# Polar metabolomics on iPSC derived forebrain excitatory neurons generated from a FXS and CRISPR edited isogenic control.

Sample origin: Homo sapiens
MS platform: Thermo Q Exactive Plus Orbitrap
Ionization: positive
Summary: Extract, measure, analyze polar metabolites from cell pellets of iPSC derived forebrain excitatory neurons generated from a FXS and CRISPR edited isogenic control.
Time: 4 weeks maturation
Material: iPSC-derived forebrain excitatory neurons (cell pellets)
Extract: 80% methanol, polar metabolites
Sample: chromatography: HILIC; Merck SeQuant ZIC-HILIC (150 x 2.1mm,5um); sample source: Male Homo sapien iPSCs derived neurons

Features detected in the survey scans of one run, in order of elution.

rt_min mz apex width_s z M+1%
2.01 357.169 1.7e5 9 - -
2.01 95.050 1.7e5 9 - -
2.01 325.201 1.7e5 10 - -
2.01 269.226 1.6e5 26 - -
2.01 576.410 1.5e5 7 - -
2.01 371.198 1.4e5 6 - -
2.01 359.164 1.4e5 7 - -
2.01 404.264 1.4e5 9 - -
2.01 283.227 1.3e5 7 - -
2.01 386.253 1.3e5 7 - -
2.01 309.206 1.2e5 9 - -
2.01 406.243 1.1e5 7 - -
2.04 249.112 4.4e5 11 - -
2.04 109.101 4.3e5 26 - -
2.04 119.086 3.6e5 16 - -
2.04 137.096 3.4e5 24 - -
2.04 141.091 2.9e5 24 - -
2.04 413.176 2.8e5 10 - -
2.04 93.070 2.7e5 17 - -
2.04 346.222 2.5e5 7 - -
2.04 132.081 2.5e5 13 - -
2.04 221.117 2.5e5 18 - -
2.04 415.175 2.0e5 6 - -
2.04 129.055 1.9e5 17 - -
2.04 308.280 1.9e5 7 - -
2.04 364.233 1.8e5 10 - -
2.04 344.243 1.8e5 11 - -
2.04 720.589 1.7e5 24 - -
2.04 474.248 1.7e5 9 - -
2.04 341.195 1.6e5 9 - -
2.04 135.080 1.6e5 23 - -
2.04 133.101 1.6e5 26 - -
2.04 78.504 1.5e5 13 - -
2.04 281.138 1.4e5 10 - -
2.04 420.259 1.2e5 6 - -
2.04 281.211 1.2e5 9 - -
2.06 402.248 4.8e5 11 1 32
2.06 99.044 4.5e5 11 - -
2.06 209.060 4.2e5 9 - -
2.06 385.164 4.2e5 10 - -
2.06 227.128 4.1e5 13 - -
2.06 400.233 3.8e5 10 - -
2.06 460.269 3.7e5 10 - -
2.06 123.117 3.6e5 20 - -
2.06 147.065 3.5e5 10 - -
2.06 336.201 3.4e5 10 - -
2.06 99.081 3.3e5 21 - -
2.06 448.232 3.0e5 13 - -
2.06 358.222 2.9e5 10 - -
2.06 269.174 2.6e5 11 - -
2.06 392.228 2.5e5 10 - -
2.06 311.185 2.4e5 16 - -
2.06 109.065 2.4e5 23 - -
2.06 177.091 2.4e5 17 - -
2.06 556.339 2.2e5 13 - -
2.06 380.227 2.2e5 13 - -
2.06 269.211 2.1e5 9 - -
2.06 253.143 2.1e5 20 - -
2.06 430.203 1.9e5 9 - -
2.06 271.154 1.8e5 18 - -
2.06 258.170 1.8e5 10 - -
2.06 81.070 1.7e5 29 - -
2.06 311.221 1.6e5 10 - -
2.06 169.122 1.5e5 21 - -
2.06 410.238 1.5e5 9 - -
2.06 288.180 1.4e5 13 - -
2.06 293.211 1.4e5 6 - -
2.06 145.101 1.2e5 9 - -
2.06 383.331 1.2e5 17 - -
2.06 165.127 1.2e5 26 - -
2.06 153.127 1.0e5 9 - -
2.08 111.081 4.8e5 21 - -
2.08 121.101 4.6e5 23 - -
2.08 318.191 4.5e5 11 - -
2.08 327.159 4.4e5 13 - -
2.08 790.622 3.7e5 21 - -
2.08 737.578 3.6e5 18 - -
2.08 701.558 3.4e5 14 - -
2.08 125.096 3.1e5 13 - -
2.08 107.086 2.7e5 20 - -
2.08 309.148 2.6e5 10 - -
2.08 253.180 2.5e5 10 - -
2.08 235.133 2.3e5 17 - -
2.08 171.102 2.0e5 19 - -
2.08 856.315 1.9e5 7 - -
2.08 302.196 1.9e5 16 - -
2.08 485.358 1.9e5 6 - -
2.08 211.169 1.8e5 27 - -
2.08 650.439 1.7e5 9 - -
2.08 225.148 1.7e5 24 - -
2.08 241.143 1.6e5 23 - -
2.08 175.148 1.6e5 24 - -
2.08 304.175 1.5e5 7 - -
2.08 546.524 1.5e5 17 - -
2.08 322.186 1.4e5 6 - -
2.11 732.608 4.7e5 19 - -
2.11 195.138 4.4e5 14 - -
2.11 813.683 3.7e5 23 - -
2.11 272.185 3.6e5 13 - -
2.11 117.535 3.4e5 9 - -
2.11 320.206 3.3e5 14 - -
2.11 376.233 3.2e5 16 - -
2.11 675.543 3.1e5 13 - -
2.11 689.559 3.0e5 14 1 44
2.11 167.107 2.8e5 13 - -
2.11 717.590 2.7e5 11 - -
2.11 267.159 2.5e5 17 - -
2.11 729.590 2.4e5 14 - -
2.11 127.075 2.3e5 17 - -
2.11 961.261 2.3e5 11 - -
2.11 217.122 2.1e5 14 - -
2.11 237.185 2.1e5 17 - -
2.11 193.159 2.1e5 21 - -
2.11 332.207 1.9e5 14 - -
2.11 239.128 1.9e5 14 - -
2.11 251.164 1.9e5 14 - -
2.11 147.080 1.8e5 17 - -
2.11 83.050 1.8e5 23 - -
2.11 137.059 1.6e5 17 - -
2.11 446.275 1.4e5 10 - -
2.11 151.148 1.1e5 17 - -
2.13 97.029 4.7e5 6 - -
2.13 207.101 4.6e5 9 - -
2.13 176.995 4.4e5 10 - -
2.13 504.309 3.9e5 10 - -
2.13 419.169 3.3e5 11 - -
2.13 344.185 2.8e5 10 - -
2.13 193.122 2.7e5 7 - -
2.13 139.112 2.7e5 14 - -
2.13 223.169 2.7e5 14 - -
2.13 153.091 2.6e5 19 - -
2.13 361.274 2.5e5 11 - -
2.13 764.604 2.3e5 21 - -
2.13 209.117 2.2e5 13 - -
2.13 131.070 2.1e5 20 - -
2.13 85.065 2.0e5 21 - -
2.13 117.055 1.9e5 10 - -
2.13 223.133 1.9e5 17 - -
2.13 219.101 1.8e5 17 - -
2.13 71.048 1.8e5 9 - -
2.13 239.164 1.7e5 17 - -
2.13 159.080 1.6e5 9 - -
2.13 251.200 1.6e5 13 - -
2.13 237.169 1.6e5 7 - -
2.13 518.493 1.6e5 20 - -
2.13 117.102 1.5e5 17 - -
2.13 278.175 1.4e5 7 - -
2.13 300.217 1.4e5 10 - -
2.13 161.132 1.4e5 17 - -
2.15 205.155 4.5e5 13 - -
2.15 71.051 4.0e5 7 - -
2.15 254.196 3.7e5 9 - -
2.15 251.128 3.2e5 20 - -
2.15 140.011 2.6e5 11 - -
2.15 492.477 2.0e5 14 - -
2.15 257.057 1.9e5 9 - -
2.15 135.117 1.7e5 20 - -
2.15 213.112 1.7e5 10 - -
2.15 207.138 1.4e5 24 - -
2.15 221.153 1.1e5 16 - -
2.18 814.687 2.6e5 16 - -
2.18 144.102 2.5e5 19 - -
2.18 188.128 2.4e5 10 - -
2.18 331.205 2.0e5 7 - -
2.18 260.149 1.9e5 9 - -
2.20 211.133 3.7e5 16 - -
2.20 218.154 3.2e5 11 - -
2.20 235.154 3.2e5 10 - -
2.20 408.187 3.1e5 7 - -
2.20 139.075 2.8e5 23 - -
2.20 151.112 2.2e5 20 - -
2.20 157.086 2.1e5 21 - -
2.20 237.148 1.9e5 17 - -
2.20 192.102 1.7e5 10 - -
2.20 197.117 1.5e5 20 - -
2.20 195.102 1.5e5 23 - -
2.20 163.075 1.4e5 16 - -
2.23 454.293 4.7e5 13 - -
2.23 92.037 4.0e5 487 - -
2.23 101.060 3.4e5 21 - -
2.23 452.277 3.0e5 11 - -
2.23 546.355 1.8e5 7 - -
2.23 262.165 1.6e5 16 - -
2.23 179.143 1.5e5 19 - -
2.23 216.138 1.3e5 6 - -
2.23 285.094 1.1e5 10 - -
2.25 179.107 3.8e5 19 - -
2.25 155.107 2.5e5 26 - -
2.25 181.122 2.5e5 24 - -
2.25 290.159 2.2e5 9 - -
2.25 125.060 1.9e5 19 - -
2.25 278.160 1.6e5 7 - -
2.25 306.191 1.6e5 7 - -
2.25 292.175 1.4e5 7 - -
2.25 352.233 1.4e5 9 - -
2.25 175.112 1.3e5 7 - -
2.25 229.144 1.3e5 17 - -
2.25 364.233 1.1e5 6 - -
2.25 215.128 1.0e5 22 - -
2.27 159.117 2.3e5 11 - -
2.27 100.076 2.1e5 21 - -
2.27 694.421 2.0e5 14 2 43
2.27 738.448 1.6e5 13 - -
2.27 225.112 1.5e5 13 - -
2.27 564.359 1.2e5 10 - -
2.27 760.962 1.0e5 10 - -
2.27 223.118 1.0e5 14 - -
2.30 220.133 3.2e5 14 - -
2.30 204.138 2.6e5 9 - -
2.30 234.149 1.9e5 11 - -
2.30 672.408 1.7e5 14 - -
2.30 87.045 1.2e5 14 - -
2.30 360.201 9.1e4 6 - -
2.30 781.554 8.2e4 10 - -
2.32 476.306 3.9e5 9 - -
2.32 230.248 2.6e5 10 - -
2.32 183.102 2.6e5 27 - -
2.32 630.618 1.8e5 30 - -
2.32 291.120 1.4e5 12 - -
2.32 650.395 1.4e5 13 - -
2.32 716.434 1.4e5 13 2 82
2.32 628.382 1.1e5 9 - -
2.32 163.148 1.1e5 6 - -
2.32 150.091 8.4e4 22 - -
2.34 130.086 4.9e5 10 - -
2.34 432.280 4.4e5 10 1 22
2.34 198.185 2.6e5 9 - -
2.34 71.074 1.8e5 76 - -
2.34 468.308 1.7e5 12 - -
2.34 238.199 9.8e4 29 - -
2.37 247.094 4.3e5 10 - -
2.37 254.196 3.7e5 9 - -
2.37 180.175 2.4e5 7 - -
2.37 190.032 1.5e5 6 - -
2.37 121.086 1.5e5 9 - -
2.37 208.170 1.5e5 9 - -
2.37 154.053 1.3e5 19 - -
2.37 266.172 1.2e5 6 - -
2.37 534.488 7.4e4 9 - -
2.37 218.175 6.1e4 6 - -
2.39 417.154 4.7e5 9 - -
2.39 216.196 4.1e5 12 - -
2.39 343.295 3.5e5 9 - -
2.39 182.058 3.2e5 7 - -
2.39 206.058 2.1e5 6 - -
2.39 434.181 2.1e5 7 - -
2.39 462.212 1.7e5 6 - -
2.39 156.138 1.1e5 10 - -
2.39 202.217 9.2e4 7 - -
2.39 240.232 7.7e4 6 - -
2.42 295.157 1.9e5 7 - -
2.42 338.145 1.6e5 7 - -
2.42 182.139 1.4e5 7 - -
2.42 172.133 1.1e5 55 - -
2.42 611.189 8.9e4 7 - -
2.44 149.096 5.0e5 9 - -
2.44 212.164 2.7e5 9 - -
2.44 327.201 2.3e5 7 - -
2.44 221.170 1.9e5 10 - -
2.44 142.086 1.3e5 194 - -
2.44 313.176 1.2e5 23 - -
2.44 254.139 9.5e4 17 - -
2.44 408.362 7.1e4 7 - -
2.44 202.086 5.8e4 6 - -
2.44 349.183 5.8e4 6 - -
2.46 300.202 4.9e5 7 - -
2.46 206.025 2.9e5 139 - -
2.46 219.057 2.4e5 6 - -
2.46 266.161 2.2e5 7 - -
2.46 354.202 1.2e5 6 - -
2.46 108.081 1.1e5 12 - -
2.46 234.134 9.4e4 6 - -
2.46 128.107 6.8e4 145 - -
2.49 558.248 4.8e5 7 - -
2.49 251.131 3.5e5 6 - -
2.49 198.149 2.7e5 10 - -
2.49 158.118 2.4e5 10 - -
2.49 233.120 2.1e5 6 - -
2.49 305.157 2.0e5 7 - -
2.49 201.112 1.8e5 6 - -
2.49 203.091 1.7e5 6 - -
2.49 137.046 1.6e5 6 - -
2.49 218.139 1.5e5 7 - -
2.49 196.097 1.2e5 10 - -
2.49 199.097 1.2e5 7 - -
2.49 222.112 1.1e5 9 - -
2.49 228.123 1.1e5 13 - -
2.49 185.201 1.0e5 19 - -
2.49 104.104 9.7e4 20 - -
2.49 274.092 9.4e4 13 - -
2.49 156.102 9.1e4 13 - -
2.49 137.060 8.5e4 12 - -
2.49 257.149 7.9e4 19 - -
2.49 230.139 6.7e4 27 - -
2.49 152.107 6.6e4 29 - -
2.49 200.128 5.5e4 9 - -
2.49 269.211 5.3e4 43 - -
2.51 280.154 4.0e5 6 - -
2.51 330.191 2.8e5 17 - -
2.51 165.076 2.8e5 10 - -
2.51 261.131 2.5e5 10 - -
2.51 526.222 2.4e5 7 - -
2.51 285.133 2.4e5 10 - -
2.51 488.154 2.3e5 6 - -
2.51 256.175 2.0e5 6 - -
2.51 118.032 2.0e5 9 - -
2.51 657.235 1.5e5 7 - -
2.51 365.207 1.5e5 81 - -
2.51 246.123 1.3e5 6 - -
2.51 215.978 1.1e5 7 - -
2.51 140.107 9.3e4 20 - -
2.51 144.048 8.6e4 9 - -
2.51 118.082 6.7e4 10 - -
2.51 284.170 6.5e4 10 - -
2.51 258.170 5.8e4 12 - -
2.54 307.115 4.5e5 14 1 14
2.54 272.186 1.3e5 22 - -
2.54 132.056 6.1e4 71 - -
2.56 323.089 6.7e4 12 - -
2.59 217.105 4.8e5 20 - -
2.59 323.110 1.4e5 16 - -
2.59 214.099 8.8e4 55 - -
2.59 112.112 7.4e4 98 - -
2.59 212.105 6.9e4 56 - -
2.59 178.086 5.7e4 74 - -
2.59 184.133 5.6e4 22 - -
2.61 119.086 1.2e5 142 - -
2.61 400.378 7.5e4 16 - -
2.61 233.078 6.5e4 12 - -
2.61 182.190 5.9e4 29 - -
2.61 358.207 5.1e4 7 - -
2.61 135.067 4.4e4 12 - -
2.61 115.089 4.4e4 10 - -
2.63 134.071 3.8e5 13 - -
2.63 360.362 1.4e5 25 1 33
2.63 155.118 1.4e5 16 - -
2.63 96.081 1.1e5 16 - -
2.63 118.091 7.0e4 7 - -
2.63 122.060 6.9e4 113 - -
2.63 212.087 5.2e4 26 - -
2.63 99.067 5.1e4 13 - -
2.63 212.176 4.0e4 10 - -
2.63 181.097 3.9e4 12 - -
2.66 160.076 9.3e4 25 - -
2.66 212.103 7.7e4 36 - -
2.66 430.389 7.5e4 20 - -
2.66 328.284 6.7e4 17 - -
2.66 259.190 5.7e4 9 - -
2.66 215.094 4.7e4 14 - -
2.68 422.083 4.3e5 51 1 17
2.68 200.145 9.0e4 19 - -
2.68 170.165 7.2e4 35 - -
2.68 105.074 4.6e4 16 - -
2.68 160.133 4.5e4 6 - -
2.68 185.128 4.4e4 22 - -
2.68 201.160 3.4e4 9 - -
2.70 192.138 2.4e5 38 - -
2.70 198.053 1.9e5 10 - -
2.70 267.145 9.1e4 23 - -
2.70 227.175 7.3e4 19 - -
2.70 212.084 7.1e4 81 - -
2.70 168.077 5.4e4 19 - -
2.70 209.128 4.8e4 17 - -
2.70 261.110 4.7e4 33 - -
2.73 186.112 4.6e5 43 1 11
2.73 222.053 1.3e5 13 - -
2.73 290.139 6.0e4 16 - -
2.73 400.080 4.9e4 12 - -
2.73 218.108 4.5e4 9 - -
2.73 169.108 4.2e4 10 - -
2.73 142.159 3.8e4 28 - -
2.75 228.159 5.3e4 33 - -
2.75 132.121 5.1e4 26 - -
2.78 360.128 7.7e4 28 - -
2.78 207.101 6.6e4 36 - -
2.78 228.086 5.5e4 56 - -
2.78 224.165 4.4e4 45 - -
2.78 226.012 4.3e4 9 - -
2.78 798.540 3.8e4 12 - -
2.78 223.118 3.7e4 9 - -
2.80 242.284 2.1e5 22 - -
2.80 106.065 7.9e4 68 - -
2.80 200.201 7.7e4 19 - -
2.80 168.102 5.5e4 33 - -
2.80 164.107 5.3e4 13 - -
2.80 214.108 4.8e4 14 - -
2.83 138.091 1.3e5 36 - -
2.83 368.425 5.3e4 91 - -
2.83 238.180 5.1e4 29 - -
2.83 416.373 4.9e4 22 - -
2.83 258.170 4.0e4 14 - -
2.83 124.039 3.9e4 16 - -
2.85 280.121 4.5e4 12 - -
2.87 843.159 5.7e4 42 - -
2.87 268.104 4.7e4 30 - -
2.87 393.297 3.7e4 6 - -
2.87 141.077 3.3e4 16 - -
2.90 173.079 2.0e5 19 - -
2.90 143.082 1.9e5 23 - -
2.90 168.123 1.3e5 17 - -
